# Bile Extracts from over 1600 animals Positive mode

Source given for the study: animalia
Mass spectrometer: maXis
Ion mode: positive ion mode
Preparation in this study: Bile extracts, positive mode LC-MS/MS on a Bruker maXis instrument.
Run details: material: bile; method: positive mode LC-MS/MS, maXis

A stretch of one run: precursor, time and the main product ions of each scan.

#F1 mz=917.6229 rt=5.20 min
{109.107, 475}, {253.198, 816}, {347.270, 810},
{348.278, 598}, {351.268, 462}, {353.171, 540},
{365.225, 641}, {365.282, 2000}, {366.287, 757},
{366.326, 582}, {369.244, 663}, {383.182, 403},
{383.263, 676}, {383.290, 683}, {383.329, 1593},
{384.317, 663}, {395.288, 485}, {401.329, 1772},
{402.350, 823}, {459.338, 455}, {463.285, 10000},
{464.289, 3455}, {465.287, 1593}, {481.296, 6099},
{482.300, 1561}, {483.299, 771}, {495.275, 423},
{495.320, 488}

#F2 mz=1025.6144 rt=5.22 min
{123.120, 907}, {253.196, 909}, {365.319, 1066},
{383.329, 2190}, {401.339, 2407}, {402.344, 771},
{415.318, 1207}, {452.316, 1660}, {454.329, 1785},
{459.350, 770}, {463.285, 10000}, {464.291, 3694},
{470.327, 1775}, {472.340, 3091}, {473.274, 2715},
{473.345, 1000}, {474.274, 964}, {475.285, 2668},
{476.288, 1143}, {477.301, 4392}, {478.301, 1333},
{479.287, 911}, {481.297, 9033}, {482.303, 2490},
{490.354, 1591}, {493.297, 1217}, {495.311, 2389},
{496.320, 1095}

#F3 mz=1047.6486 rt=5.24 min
{123.119, 516}, {255.211, 665}, {273.222, 468},
{365.319, 626}, {383.329, 1525}, {384.332, 391},
{401.340, 2727}, {402.342, 793}, {413.339, 1065},
{415.355, 787}, {463.285, 9458}, {464.290, 2905},
{465.289, 862}, {475.287, 3101}, {476.290, 966},
{477.302, 4087}, {478.304, 1204}, {479.293, 518},
{481.296, 10000}, {482.300, 3181}, {483.298, 973},
{493.298, 3760}, {494.302, 1267}, {495.311, 3809},
{496.316, 1162}, {497.313, 402}, {499.307, 440},
{517.318, 585}

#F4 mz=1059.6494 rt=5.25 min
{123.119, 1414}, {253.194, 792}, {255.211, 1436},
{271.205, 874}, {273.221, 1356}, {395.329, 1059},
{396.333, 375}, {397.345, 387}, {413.339, 2827},
{414.343, 825}, {415.354, 1186}, {431.349, 387},
{459.344, 410}, {463.284, 331}, {475.286, 7974},
{476.289, 2421}, {477.300, 6108}, {478.305, 1858},
{479.301, 468}, {481.298, 407}, {493.296, 10000},
{494.300, 3196}, {495.310, 6260}, {496.313, 1793},
{497.315, 501}, {511.311, 351}, {531.333, 334},
{539.303, 347}

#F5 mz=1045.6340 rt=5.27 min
{123.120, 635}, {253.194, 499}, {255.210, 933},
{271.205, 547}, {273.220, 746}, {365.317, 470},
{383.329, 1312}, {395.332, 571}, {401.339, 2678},
{402.345, 783}, {413.339, 1345}, {414.342, 432},
{461.271, 476}, {463.286, 9819}, {464.290, 2986},
{465.287, 744}, {475.285, 3826}, {476.288, 1092},
{477.299, 1604}, {478.301, 443}, {479.284, 516},
{481.296, 10000}, {482.300, 3054}, {483.298, 867},
{493.297, 5283}, {494.300, 1647}, {495.307, 1646},
{517.318, 654}

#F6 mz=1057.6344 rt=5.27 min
{123.120, 1464}, {221.085, 283}, {253.195, 773},
{255.211, 1326}, {256.215, 274}, {271.205, 883},
{273.221, 1351}, {274.224, 291}, {377.319, 235},
{395.329, 1092}, {396.332, 330}, {413.339, 2756},
{414.344, 838}, {415.353, 476}, {431.353, 315},
{459.343, 349}, {475.286, 7129}, {476.289, 2281},
{477.299, 2347}, {478.303, 543}, {493.296, 10000},
{494.299, 2998}, {495.307, 2585}, {496.312, 632},
{511.302, 312}, {529.319, 217}, {539.300, 244}

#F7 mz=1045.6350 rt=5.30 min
{123.120, 984}, {253.194, 995}, {255.211, 1207},
{271.207, 1129}, {273.220, 895}, {289.216, 1992},
{377.320, 1600}, {383.329, 1770}, {395.329, 2661},
{396.334, 1218}, {401.340, 2800}, {402.346, 826},
{413.340, 1881}, {414.343, 847}, {461.270, 1274},
{463.286, 10000}, {464.288, 3159}, {475.286, 3401},
{476.290, 1350}, {477.301, 3301}, {478.301, 1212},
{479.284, 1296}, {481.296, 9990}, {482.300, 2661},
{493.299, 3411}, {494.300, 1196}, {495.311, 2651},
{496.316, 978}

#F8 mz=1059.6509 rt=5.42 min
{237.080, 643}, {289.215, 302}, {379.335, 1283},
{380.336, 377}, {395.329, 400}, {397.345, 2112},
{398.347, 653}, {413.341, 378}, {415.357, 1842},
{416.359, 497}, {433.365, 260}, {475.287, 453},
{477.302, 2991}, {478.306, 861}, {479.302, 254},
{493.297, 1015}, {494.302, 295}, {495.312, 10000},
{496.315, 2800}, {497.313, 637}, {513.323, 992},
{514.328, 261}, {529.317, 431}, {531.333, 2261},
{532.337, 698}

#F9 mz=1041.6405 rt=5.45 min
{123.120, 682}, {215.179, 673}, {237.078, 1462},
{255.210, 1155}, {271.206, 1042}, {283.244, 804},
{289.217, 1702}, {377.321, 1570}, {378.321, 736},
{379.336, 3953}, {380.334, 1001}, {395.328, 2593},
{396.338, 927}, {397.343, 6323}, {398.351, 1681},
{413.340, 945}, {415.356, 4922}, {416.361, 1141},
{461.272, 693}, {475.287, 8716}, {476.288, 2499},
{477.302, 7007}, {478.307, 2190}, {479.278, 1007},
{493.294, 1173}, {495.313, 10000}, {496.317, 3767},
{497.316, 958}

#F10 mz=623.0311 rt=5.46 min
{269.938, 450}, {274.935, 380}, {287.945, 467},
{289.942, 534}, {290.929, 377}, {291.941, 438},
{331.954, 1090}, {333.951, 352}, {351.959, 938},
{353.956, 568}, {373.962, 369}, {393.970, 2230},
{395.964, 398}, {413.977, 1429}, {415.972, 1377},
{455.987, 2174}, {457.981, 647}, {475.993, 2181},
{477.989, 3825}, {478.983, 442}, {540.006, 9813},
{541.005, 1120}, {558.016, 3550}, {559.021, 416},
{623.032, 10000}

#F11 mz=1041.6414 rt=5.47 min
{237.079, 1501}, {255.212, 772}, {271.204, 721},
{283.237, 671}, {289.217, 1328}, {377.317, 1268},
{379.334, 3066}, {380.337, 958}, {395.327, 1852},
{396.332, 701}, {397.345, 4797}, {398.349, 1033},
{413.337, 800}, {415.356, 4075}, {416.359, 1448},
{437.339, 1453}, {455.345, 1268}, {463.287, 605},
{475.288, 6021}, {476.289, 1542}, {477.301, 5850},
{478.308, 1786}, {479.287, 920}, {493.301, 1166},
{495.312, 10000}, {496.315, 3384}, {497.312, 1227},
{531.333, 633}

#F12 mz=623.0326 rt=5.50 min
{269.937, 508}, {287.948, 491}, {289.943, 703},
{290.927, 463}, {291.939, 480}, {329.956, 355},
{331.955, 1042}, {333.948, 516}, {351.962, 827},
{353.955, 491}, {373.965, 473}, {393.970, 2203},
{395.969, 471}, {413.974, 1404}, {415.971, 1500},
{455.987, 2140}, {457.983, 648}, {475.993, 2231},
{477.989, 3935}, {478.994, 435}, {540.006, 9819},
{541.008, 1190}, {558.017, 3276}, {559.018, 431},
{623.032, 10000}

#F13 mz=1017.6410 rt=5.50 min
{123.120, 471}, {215.181, 424}, {237.079, 1132},
{255.210, 619}, {257.228, 428}, {283.244, 598},
{353.319, 3252}, {354.322, 1017}, {371.328, 1421},
{379.334, 3242}, {380.340, 1041}, {395.336, 520},
{397.345, 4954}, {398.346, 1376}, {415.356, 3955},
{416.359, 1143}, {429.332, 405}, {451.286, 2140},
{452.288, 556}, {475.285, 831}, {477.303, 6626},
{478.305, 2170}, {479.294, 591}, {493.300, 621},
{495.312, 10000}, {496.314, 3022}, {497.313, 986},
{531.336, 366}

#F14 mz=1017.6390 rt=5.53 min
{123.118, 567}, {215.180, 550}, {237.078, 977},
{255.210, 775}, {283.242, 710}, {353.319, 3167},
{354.322, 894}, {371.330, 1427}, {372.335, 472},
{379.334, 2898}, {380.338, 884}, {395.329, 584},
{397.344, 3882}, {398.350, 1236}, {415.355, 3501},
{416.361, 1016}, {429.335, 589}, {451.286, 2053},
{452.286, 645}, {475.287, 801}, {477.301, 7358},
{478.306, 2260}, {479.302, 750}, {493.302, 537},
{495.312, 10000}, {496.316, 3281}, {497.314, 953},
{531.272, 457}

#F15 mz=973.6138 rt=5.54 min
{165.163, 288}, {177.164, 275}, {189.164, 334},
{191.182, 253}, {201.166, 251}, {203.181, 251},
{215.179, 455}, {229.197, 281}, {243.214, 335},
{255.210, 344}, {257.227, 312}, {283.242, 259},
{353.319, 10000}, {354.322, 2764}, {355.325, 397},
{371.329, 3367}, {372.331, 937}, {451.286, 6338},
{452.289, 1794}, {453.288, 529}

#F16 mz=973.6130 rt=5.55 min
{165.165, 327}, {177.166, 273}, {189.165, 274},
{191.181, 320}, {201.165, 406}, {203.182, 444},
{215.182, 509}, {229.194, 259}, {243.210, 311},
{255.210, 386}, {283.242, 342}, {351.299, 276},
{353.319, 10000}, {354.323, 2627}, {355.325, 416},
{369.314, 544}, {370.315, 241}, {371.330, 3391},
{372.334, 934}, {387.322, 305}, {437.335, 305},
{451.286, 6128}, {452.289, 1738}, {453.289, 525},
{455.346, 455}, {473.358, 296}, {477.302, 383},
{495.311, 650}

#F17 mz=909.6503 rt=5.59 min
{113.099, 506}, {161.135, 267}, {177.165, 256},
{187.151, 247}, {189.166, 316}, {201.165, 323},
{215.181, 490}, {227.182, 236}, {229.198, 387},
{241.194, 417}, {243.212, 297}, {253.196, 701},
{255.211, 347}, {257.228, 227}, {281.220, 229},
{297.259, 232}, {351.304, 4683}, {352.307, 1327},
{353.317, 4285}, {354.322, 1115}, {369.313, 10000},
{370.316, 2805}, {371.325, 1367}, {372.331, 365},
{387.323, 4280}, {388.329, 1205}, {451.285, 2385},
{452.293, 746}

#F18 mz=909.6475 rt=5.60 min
{113.098, 604}, {149.137, 425}, {161.133, 395},
{189.169, 460}, {199.142, 334}, {201.164, 561},
{215.181, 702}, {229.200, 466}, {241.197, 587},
{253.196, 594}, {255.213, 440}, {256.216, 341},
{337.252, 451}, {351.302, 4009}, {352.306, 1271},
{353.320, 4470}, {354.323, 1104}, {369.311, 10000},
{370.311, 2206}, {371.326, 1583}, {372.322, 375},
{385.306, 379}, {387.292, 4634}, {387.321, 4502},
{388.297, 1290}, {388.327, 1016}, {451.285, 2871},
{452.294, 909}

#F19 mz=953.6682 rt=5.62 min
{215.181, 1000}, {253.192, 922}, {255.212, 1108},
{271.203, 1302}, {351.308, 1879}, {352.302, 1226},
{353.317, 3691}, {354.320, 1125}, {369.312, 4089},
{370.285, 983}, {370.318, 1592}, {371.321, 961},
{379.333, 1646}, {387.293, 2847}, {388.331, 865},
{395.288, 1689}, {397.344, 2659}, {413.301, 1777},
{415.355, 2612}, {451.288, 2443}, {471.312, 2377},
{473.349, 859}, {477.300, 10000}, {478.305, 2678},
{479.298, 1353}, {481.299, 895}, {495.311, 8999},
{496.317, 2715}

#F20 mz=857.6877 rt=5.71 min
{215.178, 526}, {253.195, 4065}, {254.200, 977},
{255.211, 2629}, {271.205, 5386}, {272.209, 1267},
{273.220, 1148}, {281.227, 623}, {309.258, 1593},
{337.289, 1105}, {351.304, 4819}, {352.306, 1230},
{355.297, 667}, {363.304, 2266}, {364.307, 715},
{365.283, 983}, {367.296, 1757}, {368.302, 553},
{369.314, 10000}, {370.316, 2690}, {381.313, 7515},
{382.317, 1948}, {383.297, 671}, {385.310, 1403},
{387.323, 3501}, {388.327, 986}, {399.324, 5688},
{400.325, 1553}

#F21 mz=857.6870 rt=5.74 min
{113.100, 388}, {187.150, 372}, {239.178, 310},
{253.195, 557}, {255.211, 627}, {257.189, 279},
{271.206, 895}, {349.288, 2279}, {350.293, 545},
{351.302, 536}, {363.304, 478}, {365.286, 658},
{365.318, 538}, {367.297, 10000}, {368.302, 2588},
{369.312, 1467}, {381.313, 1516}, {382.319, 511},
{383.327, 540}, {385.308, 9800}, {386.311, 2583},
{387.320, 794}, {399.324, 1254}, {400.327, 335},
{403.319, 1466}, {404.324, 338}, {421.329, 550},
{438.358, 1002}

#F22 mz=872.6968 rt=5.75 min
{253.197, 1359}, {255.210, 1490}, {271.205, 1664},
{273.220, 775}, {349.287, 2144}, {363.301, 1201},
{365.319, 1903}, {366.320, 587}, {367.297, 8862},
{368.301, 2537}, {369.307, 1088}, {381.313, 4385},
{382.317, 1702}, {383.332, 2271}, {384.330, 719},
{385.309, 10000}, {386.315, 2854}, {387.319, 716},
{395.292, 748}, {397.314, 819}, {399.323, 4131},
{400.327, 1300}, {403.319, 1748}, {415.316, 574},
{417.331, 661}, {421.329, 689}, {438.358, 1359},
{443.315, 877}

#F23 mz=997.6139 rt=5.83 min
{109.105, 1194}, {189.165, 262}, {201.165, 288},
{203.183, 490}, {215.180, 447}, {255.210, 1896},
{256.214, 368}, {257.225, 1000}, {258.232, 243},
{261.117, 284}, {275.132, 201}, {355.195, 219},
{365.323, 251}, {367.334, 1088}, {368.336, 309},
{383.330, 551}, {385.344, 626}, {401.337, 588},
{461.272, 321}, {463.286, 10000}, {464.289, 2800},
{465.299, 3962}, {466.304, 1022}, {481.297, 1117},
{482.298, 246}

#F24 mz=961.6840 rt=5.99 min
{123.120, 3804}, {124.124, 308}, {189.163, 360},
{201.167, 364}, {203.181, 826}, {215.180, 688},
{221.083, 734}, {255.211, 2047}, {256.216, 374},
{257.227, 2812}, {258.231, 583}, {273.221, 295},
{275.128, 264}, {379.337, 402}, {395.222, 242},
{395.328, 1993}, {396.333, 611}, {397.341, 770},
{413.340, 781}, {414.344, 257}, {415.352, 376},
{465.304, 260}, {475.287, 264}, {477.302, 10000},
{478.305, 3408}, {479.315, 2839}, {480.317, 730},
{495.311, 245}

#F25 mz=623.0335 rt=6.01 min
{125.993, 449}, {269.938, 411}, {287.947, 573},
{289.943, 639}, {290.926, 365}, {291.939, 438},
{311.952, 339}, {331.952, 1111}, {333.950, 369},
{351.962, 861}, {353.953, 500}, {373.965, 367},
{393.970, 1963}, {395.969, 489}, {413.976, 1319},
{415.970, 1488}, {455.988, 1937}, {457.985, 649},
{475.992, 2059}, {477.989, 3613}, {478.983, 409},
{540.007, 8446}, {541.010, 1122}, {558.018, 3021},
{559.024, 429}, {621.418, 5740}, {623.034, 10000}

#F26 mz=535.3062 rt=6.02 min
{147.112, 210}, {159.119, 212}, {161.132, 272},
{173.134, 208}, {187.146, 362}, {201.161, 305},
{213.166, 225}, {215.181, 430}, {253.188, 353},
{254.204, 243}, {255.209, 863}, {256.219, 207},
{379.328, 519}, {380.343, 366}, {419.330, 1903},
{420.326, 367}, {421.344, 269}, {437.339, 3552},
{438.342, 1339}, {439.323, 270}, {439.346, 369},
{455.344, 2163}, {456.346, 582}, {457.335, 455},
{533.366, 10000}

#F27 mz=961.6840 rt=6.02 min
{123.119, 3091}, {124.127, 463}, {203.177, 539},
{215.180, 1170}, {221.084, 521}, {255.213, 2032},
{256.217, 720}, {257.225, 3054}, {258.232, 551},
{271.206, 486}, {273.220, 515}, {377.312, 687},
{381.318, 662}, {393.312, 647}, {395.330, 2235},
{396.329, 672}, {397.344, 1183}, {399.325, 533},
{411.327, 602}, {413.340, 1191}, {415.354, 652},
{419.321, 502}, {437.339, 607}, {465.305, 612},
{477.302, 10000}, {478.305, 3086}, {479.311, 2859},
{480.314, 583}

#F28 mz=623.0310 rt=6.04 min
{204.976, 344}, {269.934, 371}, {289.945, 674},
{290.926, 431}, {291.938, 448}, {329.956, 385},
{331.954, 1205}, {333.949, 375}, {351.961, 1035},
{353.953, 471}, {373.967, 448}, {393.970, 1838},
{395.966, 401}, {413.975, 1357}, {415.969, 1518},
{455.987, 1850}, {457.986, 498}, {475.992, 2358},
{477.990, 4053}, {478.985, 488}, {540.006, 9082},
{541.010, 1075}, {558.016, 3343}, {559.017, 434},
{621.419, 1707}, {623.033, 10000}

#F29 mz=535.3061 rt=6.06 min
{121.106, 1265}, {123.120, 791}, {133.105, 864},
{135.119, 988}, {147.116, 726}, {149.143, 995},
{159.116, 999}, {175.150, 835}, {201.170, 995},
{213.167, 1214}, {227.181, 839}, {241.196, 707},
{253.189, 809}, {254.199, 952}, {255.210, 2384},
{271.208, 700}, {379.337, 1812}, {397.338, 773},
{419.326, 4968}, {420.330, 1534}, {421.351, 970},
{437.337, 10000}, {438.339, 2896}, {439.349, 660},
{455.348, 6836}, {456.352, 2002}, {457.328, 2500},
{533.363, 4751}

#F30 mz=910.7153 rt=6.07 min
{253.193, 333}, {335.275, 615}, {375.306, 421},
{393.314, 6748}, {394.316, 1760}, {395.325, 297},
{399.319, 231}, {411.324, 10000}, {412.327, 2573},
{413.329, 341}, {429.335, 1071}, {430.335, 376},
{447.347, 255}, {464.372, 5630}, {465.374, 1492},
{466.381, 282}, {469.325, 645}

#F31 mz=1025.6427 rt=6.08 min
{123.119, 2605}, {124.123, 332}, {161.133, 217},
{175.150, 209}, {189.164, 347}, {201.165, 222},
{203.182, 634}, {215.181, 370}, {221.082, 740},
{243.214, 221}, {255.211, 1493}, {256.216, 325},
{257.226, 2189}, {258.229, 593}, {289.151, 255},
{315.165, 233}, {379.329, 235}, {397.348, 627},
{415.357, 469}, {461.270, 237}, {463.289, 264},
{465.290, 276}, {475.287, 337}, {477.302, 10000},
{478.305, 3401}, {479.309, 2507}, {480.314, 764},
{481.296, 353}

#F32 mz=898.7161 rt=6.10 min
{253.198, 756}, {255.214, 744}, {271.202, 716},
{281.230, 474}, {335.274, 606}, {353.289, 541},
{367.302, 493}, {375.305, 482}, {377.313, 488},
{379.296, 569}, {381.312, 1384}, {382.324, 659},
{383.291, 429}, {393.313, 7705}, {394.314, 2676},
{395.323, 1179}, {397.307, 754}, {399.327, 1754},
{411.322, 10000}, {412.328, 3308}, {413.328, 1066},
{417.330, 1654}, {429.336, 1810}, {430.343, 617},
{464.373, 3699}, {465.379, 1588}, {466.374, 542},
{469.326, 1633}

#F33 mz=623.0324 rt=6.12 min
{269.936, 367}, {277.217, 436}, {287.949, 561},
{289.943, 753}, {291.939, 433}, {329.958, 386},
{331.952, 1287}, {351.960, 804}, {353.953, 436},
{373.966, 419}, {391.980, 363}, {393.970, 2688},
{394.963, 376}, {395.970, 359}, {413.974, 1516},
{415.970, 1387}, {416.959, 448}, {455.987, 1876},
{457.977, 574}, {475.992, 2030}, {477.990, 3670},
{478.980, 640}, {540.007, 9699}, {541.009, 1135},
{558.017, 3072}, {559.007, 401}, {621.423, 740},
{623.032, 10000}

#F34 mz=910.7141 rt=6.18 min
{253.190, 449}, {255.213, 416}, {295.244, 335},
{301.254, 363}, {335.261, 262}, {365.283, 753},
{367.297, 359}, {375.309, 649}, {383.292, 271},
{385.311, 317}, {393.314, 4612}, {394.319, 1277},
{395.298, 1456}, {397.277, 295}, {411.324, 10000},
{412.278, 620}, {412.330, 3274}, {413.306, 763},
{429.334, 976}, {430.309, 316}, {430.343, 453},
{464.328, 478}, {464.373, 2192}, {465.373, 501},
{469.330, 1440}, {485.322, 499}, {486.319, 294},
{499.331, 382}

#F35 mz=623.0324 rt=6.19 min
{125.993, 514}, {269.936, 427}, {287.950, 667},
{289.948, 559}, {290.929, 459}, {291.942, 549},
{329.950, 564}, {331.953, 1036}, {333.950, 502},
{351.959, 747}, {353.953, 431}, {373.961, 500},
{391.976, 429}, {393.970, 1980}, {395.962, 481},
{413.976, 1335}, {415.974, 1542}, {455.989, 1703},
{457.986, 713}, {475.995, 2000}, {477.991, 3848},
{478.997, 437}, {540.007, 10000}, {541.006, 1385},
{558.018, 3039}, {559.020, 503}, {621.279, 934},
{623.029, 8290}

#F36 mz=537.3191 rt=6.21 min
{147.122, 1987}, {161.135, 1357}, {189.132, 1580},
{253.194, 1523}, {255.210, 2551}, {256.211, 1580},
{283.231, 1280}, {283.250, 1435}, {419.332, 3046},
{420.318, 1367}, {421.337, 3801}, {422.327, 2483},
{436.318, 1251}, {437.340, 10000}, {438.339, 4479},
{439.348, 8115}, {440.364, 2114}, {441.327, 1803},
{455.350, 2784}, {456.345, 1377}, {457.331, 8329},
{457.366, 6129}, {458.331, 1512}, {459.314, 4394},
{459.337, 5216}, {477.357, 2027}, {496.318, 1416},
{499.340, 5702}

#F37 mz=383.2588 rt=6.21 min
{107.091, 3522}, {121.105, 3917}, {133.103, 4587},
{143.085, 5145}, {145.100, 5784}, {157.104, 6181},
{159.115, 3289}, {161.136, 3898}, {171.116, 5784},
{173.131, 4262}, {175.152, 2913}, {183.119, 6527},
{185.136, 4405}, {187.147, 4893}, {197.135, 10000},
{199.146, 5845}, {201.164, 3532}, {211.147, 8301},
{213.159, 3553}, {225.165, 6293}, {237.162, 3319},
{239.179, 3116}, {252.190, 4617}, {253.198, 3044},
{255.207, 2983}, {293.226, 3765}, {349.286, 3532},
{365.247, 7166}

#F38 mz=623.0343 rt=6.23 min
{125.993, 422}, {269.942, 338}, {287.947, 593},
{289.942, 872}, {290.923, 353}, {291.940, 393},
{329.959, 376}, {331.951, 1166}, {349.959, 398},
{351.958, 747}, {352.946, 544}, {353.952, 544},
{391.981, 422}, {393.971, 2620}, {411.978, 435},
{413.975, 1709}, {415.971, 1011}, {455.987, 2318},
{457.983, 950}, {475.995, 2512}, {476.992, 350},
{477.988, 3540}, {478.991, 574}, {540.006, 10000},
{541.009, 922}, {558.017, 3327}, {559.027, 447},
{623.031, 9597}

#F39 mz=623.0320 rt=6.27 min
{125.992, 412}, {168.006, 424}, {269.939, 463},
{287.939, 516}, {289.942, 632}, {290.928, 474},
{311.950, 444}, {329.954, 564}, {331.953, 1390},
{333.953, 459}, {351.960, 997}, {353.955, 524},
{354.943, 379}, {373.964, 437}, {393.969, 2698},
{395.964, 431}, {413.973, 1715}, {415.973, 1426},
{455.986, 2376}, {457.978, 502}, {475.993, 2434},
{477.989, 4022}, {478.985, 542}, {540.006, 10000},
{541.003, 1247}, {558.015, 3178}, {559.023, 426},
{623.032, 9759}

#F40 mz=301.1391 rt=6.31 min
{107.095, 768}, {116.078, 637}, {117.073, 645},
{128.070, 703}, {131.089, 628}, {133.097, 768},
{147.121, 760}, {155.078, 719}, {156.091, 851},
{173.137, 1331}, {175.145, 801}, {197.135, 1727},
{198.140, 728}, {199.155, 967}, {215.179, 620},
{232.211, 645}, {239.085, 1348}, {245.072, 1677},
{246.089, 628}, {253.192, 1215}, {254.116, 710},
{254.202, 777}, {271.088, 992}, {275.150, 884},
{283.239, 677}, {299.202, 1107}, {299.347, 703},
{301.135, 10000}

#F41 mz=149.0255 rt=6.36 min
{108.024, 520}, {111.050, 1068}, {112.052, 465},
{120.986, 541}, {121.030, 5068}, {122.011, 499},
{122.038, 853}, {149.025, 10000}

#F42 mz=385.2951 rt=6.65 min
{105.070, 5840}, {107.088, 6615}, {109.105, 4669},
{119.091, 7751}, {121.104, 8001}, {133.102, 5678},
{143.087, 4775}, {147.118, 8126}, {149.134, 7333},
{159.120, 4613}, {161.130, 5534}, {169.102, 4703},
{171.118, 5696}, {173.129, 4919}, {185.135, 5137},
{187.149, 7083}, {201.149, 4450}, {201.165, 5859},
{211.151, 3876}, {213.159, 4054}, {215.183, 4919},
{239.179, 3929}, {241.195, 4722}, {251.184, 5066},
{252.186, 6415}, {253.193, 6814}, {255.211, 4001},
{349.291, 10000}

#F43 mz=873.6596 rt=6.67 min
{184.076, 328}, {425.300, 10000}, {426.303, 3066},
{427.310, 301}, {443.311, 1852}, {444.321, 294},
{445.317, 230}, {453.315, 209}, {461.279, 237},
{469.328, 785}, {470.324, 224}, {471.347, 1093},
{472.340, 435}, {473.361, 214}

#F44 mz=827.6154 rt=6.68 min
{184.077, 762}, {349.275, 212}, {349.297, 298},
{365.245, 205}, {414.296, 206}, {425.299, 10000},
{426.303, 2351}, {427.243, 245}, {427.317, 444},
{443.312, 1322}, {444.307, 377}, {445.326, 227}

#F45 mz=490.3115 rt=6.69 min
{123.119, 230}, {289.175, 554}, {357.240, 615},
{415.276, 681}, {416.285, 347}, {427.223, 331},
{427.316, 10000}, {428.246, 251}, {428.322, 2915},
{429.315, 423}, {445.243, 203}, {445.325, 1732},
{446.328, 453}

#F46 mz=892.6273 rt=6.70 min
{351.305, 307}, {369.315, 239}, {414.296, 618},
{415.301, 420}, {425.300, 10000}, {426.305, 2708},
{427.315, 3899}, {428.320, 781}, {432.306, 297},
{443.310, 1338}, {444.313, 464}, {445.324, 720},
{485.360, 201}, {490.312, 1774}, {491.314, 511}

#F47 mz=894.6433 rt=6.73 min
{351.304, 406}, {414.294, 210}, {415.285, 205},
{425.299, 1904}, {426.299, 640}, {427.316, 10000},
{428.320, 2849}, {429.320, 476}, {443.311, 288},
{445.326, 2036}, {446.333, 586}, {489.294, 359},
{490.312, 4187}, {491.312, 1295}, {492.322, 225},
{508.323, 435}

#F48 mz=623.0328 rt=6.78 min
{287.949, 630}, {289.940, 752}, {290.929, 437},
{291.934, 414}, {331.950, 1567}, {333.937, 593},
{349.967, 434}, {351.302, 406}, {351.961, 918},
{353.961, 490}, {393.967, 2375}, {394.980, 466},
{411.982, 608}, {413.976, 1106}, {415.972, 1197},
{416.977, 417}, {455.987, 2198}, {457.984, 900},
{475.990, 1803}, {477.986, 3866}, {478.986, 548},
{540.003, 10000}, {540.997, 1148}, {558.016, 4037},
{559.011, 482}, {619.435, 772}, {620.447, 1350},
{623.033, 9671}

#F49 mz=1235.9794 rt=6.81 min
{351.304, 349}, {352.309, 300}, {369.311, 884},
{370.320, 457}, {422.366, 346}, {427.315, 10000},
{428.322, 2576}, {429.319, 543}, {445.329, 2150},
{446.324, 657}, {831.643, 1006}, {832.650, 571}

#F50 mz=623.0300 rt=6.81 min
{288.932, 392}, {289.940, 433}, {290.924, 497},
{291.935, 446}, {292.926, 536}, {309.956, 583},
{329.960, 676}, {331.955, 868}, {351.958, 967},
{352.946, 410}, {393.968, 2260}, {395.974, 478},
{413.976, 1528}, {415.974, 1337}, {455.987, 2089},
{457.986, 929}, {475.997, 2067}, {477.990, 3846},
{478.973, 465}, {540.006, 10000}, {540.999, 730},
{558.023, 3196}, {559.016, 699}, {619.441, 1235},
{620.313, 398}, {620.433, 1449}, {621.447, 744},
{623.032, 8724}

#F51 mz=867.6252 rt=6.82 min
{351.303, 356}, {369.311, 208}, {425.301, 450},
{427.316, 10000}, {428.319, 2795}, {429.322, 416},
{445.327, 2186}, {446.331, 586}, {463.292, 2544},
{464.296, 773}, {465.291, 737}, {481.303, 461}
